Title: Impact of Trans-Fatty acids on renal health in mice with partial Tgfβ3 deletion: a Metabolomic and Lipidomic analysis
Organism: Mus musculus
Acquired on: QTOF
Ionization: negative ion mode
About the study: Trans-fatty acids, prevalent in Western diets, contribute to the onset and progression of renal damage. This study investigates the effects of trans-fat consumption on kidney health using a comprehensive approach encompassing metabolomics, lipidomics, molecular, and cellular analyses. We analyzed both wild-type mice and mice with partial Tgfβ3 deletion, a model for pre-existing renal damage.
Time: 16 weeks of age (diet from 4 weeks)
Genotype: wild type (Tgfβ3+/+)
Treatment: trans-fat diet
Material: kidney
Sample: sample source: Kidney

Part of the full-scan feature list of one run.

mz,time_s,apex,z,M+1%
236.968,18,1.2e3,-,-
266.966,20,9.8e2,-,-
256.951,21,1.1e3,-,-
266.968,27,1.1e3,-,-
119.010,27,1.0e3,-,-
236.952,29,2.2e3,-,-
145.947,33,2.5e3,-,-
253.920,33,2.0e3,-,-
116.927,33,1.3e3,-,-
221.976,34,1.8e3,-,-
183.009,36,1.1e3,-,-
236.970,36,9.8e2,-,-
221.972,37,1.9e3,-,-
335.861,38,2.8e3,-,-
421.837,38,1.4e3,-,-
275.905,38,1.3e3,-,-
552.724,38,1.3e3,-,-
292.882,38,1.2e3,-,-
342.852,38,1.2e3,-,-
172.881,38,1.0e3,-,-
70.999,39,2.7e3,-,-
472.833,40,2.9e3,-,-
189.932,40,2.4e3,-,-
375.844,40,2.3e3,-,-
260.917,40,1.7e3,-,-
148.942,40,1.3e3,-,-
530.026,40,1.1e3,-,-
181.977,40,1.1e3,-,-
131.083,42,3.1e3,-,-
394.053,42,2.8e3,-,-
241.959,43,3.0e3,-,-
341.111,43,2.9e3,-,-
309.015,43,2.7e3,-,-
261.000,43,2.3e3,-,-
237.939,44,3.4e3,-,-
150.042,44,3.3e3,-,-
356.007,44,3.2e3,-,-
394.948,44,3.0e3,-,-
507.068,44,2.8e3,-,-
71.014,44,2.8e3,-,-
430.046,44,2.7e3,-,-
101.024,44,2.6e3,-,-
99.009,44,2.5e3,-,-
79.957,44,2.4e3,-,-
190.943,44,2.3e3,-,-
379.085,44,2.1e3,-,-
259.916,44,1.9e3,-,-
145.013,44,1.8e3,-,-
324.093,44,1.5e3,-,-
365.923,45,3.4e3,-,-
159.843,45,3.0e3,-,-
108.901,45,3.0e3,-,-
157.013,45,2.9e3,-,-
427.955,45,2.8e3,-,-
485.086,45,2.5e3,-,-
436.010,45,2.3e3,-,-
94.980,45,2.3e3,-,-
253.050,45,2.1e3,-,-
523.041,45,2.0e3,-,-
340.915,45,2.0e3,-,-
471.151,45,1.9e3,-,-
131.035,45,1.8e3,-,-
269.958,45,1.8e3,-,-
283.082,45,1.7e3,-,-
178.857,45,1.5e3,-,-
180.858,45,1.5e3,-,-
174.861,45,1.3e3,-,-
146.869,45,1.0e3,-,-
202.877,46,3.3e3,-,-
168.872,46,3.3e3,-,-
144.872,46,3.2e3,-,-
450.138,46,3.2e3,-,-
221.926,46,3.0e3,-,-
146.983,46,2.8e3,-,-
549.175,46,2.8e3,-,-
167.874,46,2.7e3,-,-
181.838,46,2.7e3,-,-
403.149,46,2.5e3,-,-
222.911,46,2.1e3,-,-
524.177,46,1.9e3,-,-
189.869,46,1.9e3,-,-
638.212,46,1.7e3,-,-
397.904,46,1.7e3,-,-
617.174,46,1.5e3,-,-
129.019,46,1.3e3,-,-
329.900,47,3.4e3,-,-
142.875,47,3.3e3,-,-
364.930,47,3.2e3,-,-
183.878,47,3.1e3,-,-
228.885,47,3.0e3,-,-
219.928,47,2.8e3,-,-
150.907,47,2.7e3,-,-
242.890,47,2.6e3,-,-
269.940,47,2.5e3,-,-
385.137,47,2.2e3,-,-
344.112,47,2.1e3,-,-
198.887,47,1.9e3,-,-
236.020,47,1.9e3,-,-
146.081,47,1.8e3,-,-
253.907,47,1.8e3,-,-
